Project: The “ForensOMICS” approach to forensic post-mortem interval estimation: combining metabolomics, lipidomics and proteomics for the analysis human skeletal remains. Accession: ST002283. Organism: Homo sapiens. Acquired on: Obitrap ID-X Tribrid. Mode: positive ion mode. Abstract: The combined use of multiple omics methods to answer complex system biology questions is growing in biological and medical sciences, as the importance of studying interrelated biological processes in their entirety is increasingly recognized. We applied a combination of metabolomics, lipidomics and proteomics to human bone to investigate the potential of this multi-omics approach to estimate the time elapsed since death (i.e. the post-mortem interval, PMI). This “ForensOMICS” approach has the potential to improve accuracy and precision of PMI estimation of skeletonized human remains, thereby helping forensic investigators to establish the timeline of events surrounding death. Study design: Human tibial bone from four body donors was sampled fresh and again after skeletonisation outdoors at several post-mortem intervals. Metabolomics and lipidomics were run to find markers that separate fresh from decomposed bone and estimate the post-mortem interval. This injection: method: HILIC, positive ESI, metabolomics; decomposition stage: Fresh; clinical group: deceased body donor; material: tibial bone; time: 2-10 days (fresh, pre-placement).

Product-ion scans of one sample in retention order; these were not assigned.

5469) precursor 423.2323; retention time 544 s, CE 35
* 70.0665:23%
* 82.9445:46%
* 133.8614:21%
* 182.8912:24%
* 186.0387:25%
* 208.7807:23%
* 233.1774:24%
* 303.9475:23%
* 307.7526:25%
* 323.3454:26%
* 388.1013:23%
* 423.2322:100%

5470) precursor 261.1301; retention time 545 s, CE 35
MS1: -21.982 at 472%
* 90.0252:41%
* 105.0559:45%
* 128.0109:46%
* 226.1641:51%
* 261.1300:100%

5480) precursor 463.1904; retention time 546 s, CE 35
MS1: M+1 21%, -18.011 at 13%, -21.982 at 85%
* 74.0791:6%
* 234.2188:7%
* 463.1904:100%

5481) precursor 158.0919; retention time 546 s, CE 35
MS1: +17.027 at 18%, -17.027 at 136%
* 70.0648:100%
* 79.9771:11%
* 112.0864:60%
* 158.0904:20%

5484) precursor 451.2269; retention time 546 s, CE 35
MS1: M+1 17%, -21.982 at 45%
* 203.0594:5%
* 228.1606:5%
* 240.0479:5%
* 251.1097:8%
* 308.1330:7%
* 350.1796:8%
* 407.2007:28%
* 451.2267:100%

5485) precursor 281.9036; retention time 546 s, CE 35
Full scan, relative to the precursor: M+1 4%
* 56.0686:31%
* 57.9191:32%
* 70.9844:37%
* 73.0278:35%
* 74.0285:30%
* 90.9761:100%

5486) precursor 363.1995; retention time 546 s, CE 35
* 90.9762:84%
* 158.9634:45%
* 226.9509:15%
* 363.1998:100%

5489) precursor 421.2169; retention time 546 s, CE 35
* 90.9761:17%
* 117.9869:9%
* 137.9895:7%
* 198.9252:10%
* 261.0266:8%
* 324.9828:8%
* 325.8724:9%
* 421.2164:100%

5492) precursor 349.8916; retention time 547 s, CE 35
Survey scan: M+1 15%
* 60.8730:21%
* 64.2393:20%
* 70.6697:23%
* 87.5043:21%
* 90.9761:100%
* 105.4212:22%
* 147.3471:35%
* 147.3573:48%
* 147.3666:41%
* 147.3753:28%
* 173.4597:58%
* 202.5280:21%
* 281.9042:36%

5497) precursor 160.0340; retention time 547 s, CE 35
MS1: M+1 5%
* 92.0519:22%
* 93.0360:18%
* 106.9649:13%
* 125.1040:14%
* 141.9704:18%
* 160.0338:100%

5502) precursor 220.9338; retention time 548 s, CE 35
* 53.4508:42%
* 54.6480:41%
* 55.0600:41%
* 59.8911:42%
* 64.5096:42%
* 67.8601:41%
* 87.2324:40%
* 89.4053:41%
* 90.2043:45%
* 90.9763:73%
* 106.7625:48%
* 135.7936:40%
* 137.8138:39%
* 156.4333:40%
* 173.4553:90%
* 173.4638:100%

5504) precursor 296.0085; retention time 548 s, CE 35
* 59.0489:6%
* 74.1531:5%
* 87.8410:5%
* 91.7948:5%
* 100.5977:5%
* 101.0488:5%
* 147.2820:6%
* 147.3351:6%
* 147.3423:6%
* 147.3542:11%
* 147.3633:8%
* 147.3718:8%
* 147.3813:6%
* 160.0338:100%
* 170.2791:5%
* 173.4613:12%
* 250.3804:6%

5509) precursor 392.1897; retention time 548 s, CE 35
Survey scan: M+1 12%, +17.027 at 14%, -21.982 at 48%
* 88.0228:3%
* 167.1230:2%
* 217.9982:3%
* 254.8624:3%
* 270.3397:3%
* 287.0954:2%
* 333.1514:6%
* 364.6595:3%
* 367.2133:3%
* 392.1895:100%

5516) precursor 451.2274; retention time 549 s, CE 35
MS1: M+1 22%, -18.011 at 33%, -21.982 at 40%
* 78.9881:7%
* 79.0187:6%
* 115.8672:6%
* 129.1602:5%
* 208.7794:5%
* 209.0891:6%
* 288.0547:6%
* 293.2307:6%
* 405.8607:5%
* 407.1998:15%
* 451.2270:100%

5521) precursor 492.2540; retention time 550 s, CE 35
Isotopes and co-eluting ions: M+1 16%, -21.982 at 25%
* 141.1616:2%
* 160.0335:4%
* 201.0709:2%
* 265.1271:2%
* 434.1258:2%
* 447.2332:5%
* 474.2446:3%
* 492.2533:100%

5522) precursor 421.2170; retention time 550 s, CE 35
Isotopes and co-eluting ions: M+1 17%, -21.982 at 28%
* 64.9938:5%
* 362.7629:5%
* 421.2171:100%

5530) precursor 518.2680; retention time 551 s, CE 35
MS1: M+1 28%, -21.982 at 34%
* 89.0006:4%
* 156.8755:4%
* 194.1472:5%
* 202.8599:4%
* 225.1969:5%
* 239.0483:4%
* 291.3053:5%
* 319.1720:8%
* 362.1779:4%
* 390.2121:6%
* 518.2683:100%

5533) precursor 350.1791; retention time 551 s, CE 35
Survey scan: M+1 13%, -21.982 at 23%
* 83.8817:6%
* 90.9760:17%
* 111.0482:5%
* 151.0959:8%
* 176.8082:5%
* 238.7639:6%
* 350.1794:100%

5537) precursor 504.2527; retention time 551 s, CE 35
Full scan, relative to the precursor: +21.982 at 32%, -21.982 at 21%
* 70.0270:9%
* 70.1025:7%
* 160.1277:9%
* 221.8089:8%
* 310.2595:8%
* 445.2151:13%
* 504.2536:100%

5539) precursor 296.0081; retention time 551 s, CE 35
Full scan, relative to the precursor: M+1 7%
* 87.0434:9%
* 129.9782:8%
* 159.0215:7%
* 160.0338:100%
* 217.8086:7%

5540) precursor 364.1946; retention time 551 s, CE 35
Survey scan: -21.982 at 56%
* 133.0414:12%
* 133.9843:12%
* 151.8262:12%
* 160.0340:89%
* 190.0973:11%
* 349.8229:11%
* 364.1948:100%

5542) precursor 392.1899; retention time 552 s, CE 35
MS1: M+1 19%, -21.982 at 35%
* 170.0697:2%
* 213.8931:1%
* 222.1204:1%
* 279.1416:3%
* 333.1519:7%
* 374.1792:2%
* 392.1895:100%

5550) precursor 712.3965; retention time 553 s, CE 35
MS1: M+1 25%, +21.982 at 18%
* 89.0598:32%
* 117.1166:19%
* 121.9525:23%
* 125.9130:21%
* 127.8459:25%
* 129.1167:22%
* 139.9335:20%
* 169.1337:36%
* 293.7566:20%
* 380.9570:19%
* 382.2122:20%
* 429.2927:22%
* 712.4019:100%

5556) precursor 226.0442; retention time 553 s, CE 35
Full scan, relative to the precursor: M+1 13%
* 81.0390:13%
* 99.9391:13%
* 113.0578:12%
* 153.0666:11%
* 226.0442:100%

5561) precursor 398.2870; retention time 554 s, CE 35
* 70.0648:63%
* 89.0370:24%
* 90.1014:24%
* 115.0858:21%
* 117.9413:21%
* 127.0861:24%
* 180.9964:23%
* 199.8128:23%
* 204.0002:25%
* 277.0739:25%
* 339.9579:25%
* 398.2867:100%

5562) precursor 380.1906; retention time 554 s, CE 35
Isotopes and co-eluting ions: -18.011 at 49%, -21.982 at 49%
* 222.1057:26%
* 279.1419:70%
* 333.7321:27%
* 380.1902:100%

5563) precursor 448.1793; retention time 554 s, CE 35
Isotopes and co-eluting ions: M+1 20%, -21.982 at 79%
* 72.0666:4%
* 85.8743:4%
* 103.0812:5%
* 168.1966:4%
* 250.1149:9%
* 448.1796:100%

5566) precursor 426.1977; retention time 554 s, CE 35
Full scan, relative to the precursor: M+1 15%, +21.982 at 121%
* 70.0647:100%
* 181.0602:15%
* 228.1333:25%
* 262.1230:11%
* 289.9892:16%
* 296.1232:20%
* 386.2337:14%

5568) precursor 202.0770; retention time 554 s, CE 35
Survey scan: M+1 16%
* 54.1858:3%
* 55.4315:3%
* 55.4644:4%
* 57.8274:4%
* 69.9191:3%
* 86.0596:5%
* 103.8355:3%
* 147.3450:7%
* 147.3533:6%
* 147.3609:9%
* 147.3694:6%
* 147.3773:3%
* 173.4629:7%
* 202.0769:100%

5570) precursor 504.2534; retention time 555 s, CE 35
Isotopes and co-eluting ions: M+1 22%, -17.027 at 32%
* 94.1244:10%
* 142.8405:9%
* 202.8454:10%
* 435.1936:10%
* 445.2156:12%
* 476.1694:10%
* 504.2531:100%
